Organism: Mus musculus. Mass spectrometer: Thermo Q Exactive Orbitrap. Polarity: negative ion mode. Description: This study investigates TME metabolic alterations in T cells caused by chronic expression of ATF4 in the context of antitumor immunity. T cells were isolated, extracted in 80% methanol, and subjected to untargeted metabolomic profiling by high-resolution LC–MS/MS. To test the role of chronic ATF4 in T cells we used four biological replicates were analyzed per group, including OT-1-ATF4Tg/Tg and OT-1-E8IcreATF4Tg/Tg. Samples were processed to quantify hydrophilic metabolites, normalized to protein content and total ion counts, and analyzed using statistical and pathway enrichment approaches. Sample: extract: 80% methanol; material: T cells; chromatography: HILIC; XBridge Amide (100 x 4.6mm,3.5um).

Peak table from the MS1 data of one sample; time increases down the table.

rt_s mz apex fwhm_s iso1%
699 754.9792 1.6e5 39 -
699 746.9896 1.1e5 34 -
699 524.9947 9.2e4 20 -
699 92.9280 7.0e4 13 -
699 101.0606 4.7e4 13 -
701 141.0359 5.0e5 15 -
701 146.9833 2.5e5 39 -
701 141.0312 1.6e5 10 -
701 173.0315 1.2e5 23 -
701 130.1041 1.2e5 23 -
701 388.9842 9.3e4 13 -
702 89.0295 1.2e5 25 -
702 118.0761 5.7e4 21 -
704 157.0120 3.1e5 64 -
704 89.0021 2.0e5 36 -
704 828.9942 1.3e5 10 -
704 305.5814 1.2e5 15 -
704 426.9617 9.0e4 26 -
704 568.9861 7.9e4 23 -
704 184.0228 7.7e4 16 -
706 200.9725 3.1e5 57 -
706 813.0203 2.3e5 38 -
706 664.9853 1.9e5 54 -
706 487.0025 1.4e5 10 -
706 623.9853 1.4e5 15 -
706 174.0375 1.1e5 21 -
706 293.0617 9.2e4 16 -
707 204.0275 1.3e5 26 -
707 226.1195 1.1e5 30 -
707 187.0978 8.0e4 18 -
709 233.1042 1.9e5 710 -
709 672.9719 1.4e5 57 -
709 493.9939 7.5e4 8 -
709 127.0150 6.8e4 11 -
709 196.0596 5.5e4 11 -
710 140.9923 2.0e5 13 -
710 141.0431 1.5e5 15 -
710 253.2172 1.1e5 220 -
710 292.0413 1.1e5 18 -
710 140.9873 9.0e4 21 -
710 653.0049 8.3e4 29 -
710 242.1007 7.3e4 11 -
712 210.0382 3.7e5 43 -
712 141.0292 3.6e5 25 -
712 156.0279 2.0e5 75 -
712 305.1633 8.0e4 18 -
712 117.0689 5.2e4 15 -
714 731.0157 4.5e5 57 -
714 130.0509 3.6e5 21 -
714 210.0884 2.0e5 719 -
714 169.0120 1.8e5 79 -
714 528.9844 1.1e5 51 -
714 129.0053 7.2e4 20 -
714 326.1106 7.1e4 13 -
714 723.0288 6.9e4 15 -
715 211.0588 3.5e5 52 -
715 259.1085 2.4e5 285 -
715 210.0080 9.2e4 26 -
717 305.0412 3.6e5 28 -
717 213.0746 2.8e5 57 -
717 608.9910 2.3e5 31 -
717 201.0382 1.6e5 34 -
717 650.0148 1.6e5 36 -
717 446.9823 1.6e5 38 -
717 143.0234 1.5e5 26 -
717 200.1403 1.1e5 36 -
717 295.0972 9.8e4 56 -
717 89.0155 9.8e4 11 -
717 778.9972 9.6e4 11 -
717 121.0390 9.3e4 25 -
719 444.9849 3.8e5 70 -
719 140.9696 3.5e5 7 -
719 82.0033 2.6e5 18 -
719 155.0327 1.7e5 39 -
719 694.0099 1.6e5 31 -
719 185.0430 1.4e5 79 -
719 668.9798 1.2e5 18 -
719 130.1045 6.5e4 13 -
720 776.0131 1.4e5 23 -
720 418.0403 1.2e5 41 -
720 732.0199 1.2e5 61 -
720 89.0304 1.0e5 43 -
720 386.8213 7.7e4 20 -
720 844.9709 7.0e4 15 -
722 254.0339 2.0e5 74 -
722 836.9838 1.3e5 44 -
724 89.0218 2.8e5 34 -
724 264.0158 2.4e5 62 -
724 426.0224 2.2e5 18 -
724 130.0710 1.0e5 13 -
724 100.0040 8.8e4 25 -
725 780.0064 3.7e5 48 -
725 282.9755 3.4e5 56 -
725 89.1128 2.9e5 25 -
725 690.9972 1.9e5 62 -
725 199.0780 1.8e5 11 -
725 530.0067 1.5e5 15 -
725 256.2364 1.2e5 46 -
725 612.0098 1.1e5 21 -
725 116.2030 1.0e5 13 -
725 95.0250 7.3e4 18 -
727 140.9956 3.0e5 16 -
727 221.0666 1.4e5 290 -
728 141.0032 3.1e5 41 -
728 184.0227 1.2e5 16 -
728 764.0316 8.2e4 11 -
728 227.1018 7.3e4 13 -
728 200.0538 7.0e4 11 -
730 61.2282 4.5e5 21 -
730 304.4695 1.4e5 41 -
730 178.9729 1.3e5 13 -
730 241.2170 1.1e5 25 -
730 157.0621 1.1e5 21 -
730 472.0377 8.4e4 23 -
730 240.9921 8.2e4 11 -
732 141.0343 4.1e5 18 -
732 213.0936 2.5e5 77 -
732 222.6738 2.4e5 25 -
732 428.0224 2.3e5 64 -
732 203.0326 1.7e5 75 -
732 88.9373 1.4e5 29 -
732 627.9785 1.4e5 49 -
732 773.0031 9.8e4 8 -
732 745.0521 7.6e4 15 -
732 252.0465 7.5e4 8 -
732 115.0513 6.2e4 13 -
733 222.9952 9.5e4 26 -
733 96.9696 7.5e4 11 -
733 89.0153 6.5e4 16 -
735 376.0971 4.1e5 49 -
735 616.4997 2.4e5 41 -
735 364.9792 2.4e5 72 -
735 657.5004 2.3e5 39 -
735 204.0276 1.4e5 10 -
735 182.0128 1.3e5 8 -
735 696.9929 9.1e4 39 -
735 141.1069 8.8e4 34 -
737 82.0033 3.3e5 26 -
737 246.0745 2.1e5 39 -
737 305.1644 1.6e5 46 -
737 614.9893 1.2e5 18 -
738 130.0832 3.1e5 33 -
740 526.9873 3.1e5 67 -
740 130.0509 3.1e5 41 -
740 362.0812 2.7e5 39 -
740 701.0264 2.2e5 39 -
740 553.9895 1.2e5 51 -
740 832.9903 1.1e5 8 -
740 897.5044 7.3e4 20 -
742 305.0087 3.7e5 38 -
742 780.5082 1.6e5 28 -
742 817.0135 1.4e5 38 -
742 879.5525 1.3e5 16 -
742 554.0412 1.1e5 33 -
742 61.3393 6.7e4 39 -
743 253.2175 8.5e4 13 -
743 416.0219 7.9e4 11 -
745 170.0436 2.9e5 72 -
745 728.0250 1.9e5 28 -
745 144.0244 1.8e5 69 -
745 336.0369 1.3e5 38 -
745 526.0870 7.8e4 38 -
747 604.5169 3.2e5 11 -
747 838.5517 3.0e5 26 62
747 674.5432 2.7e5 29 -
747 155.0327 1.8e5 28 -
747 223.0580 1.6e5 59 -
747 821.5087 1.4e5 26 -
747 292.0109 1.2e5 69 -
747 593.0208 1.0e5 29 -
747 206.0050 9.2e4 7 -
747 191.0562 8.8e4 11 -
747 386.8218 8.7e4 29 -
748 455.0136 4.6e5 56 -
748 533.9914 4.6e5 49 -
748 850.0305 4.6e5 41 22
748 809.5288 3.4e5 23 -
748 797.5483 3.0e5 25 -
748 581.0437 2.9e5 59 -
748 619.0224 2.6e5 46 -
748 575.9981 2.5e5 49 -
748 223.1116 2.3e5 26 -
748 709.9815 1.7e5 23 -
748 305.1693 1.6e5 47 -
748 131.0844 1.6e5 28 -
748 304.8808 1.5e5 51 -
748 773.0021 1.4e5 10 -
748 292.0024 1.2e5 69 -
748 826.0243 1.1e5 15 -
748 389.0053 1.1e5 51 -
748 418.0398 1.1e5 10 -
750 305.0410 4.5e5 29 -
750 715.5436 3.8e5 21 -
750 458.0998 2.2e5 48 -
750 444.0846 1.3e5 26 -
750 750.9858 1.3e5 48 -
750 102.0560 1.1e5 13 -
750 97.0265 1.0e5 72 -
750 846.0387 9.6e4 11 -
750 130.0708 6.5e4 15 -
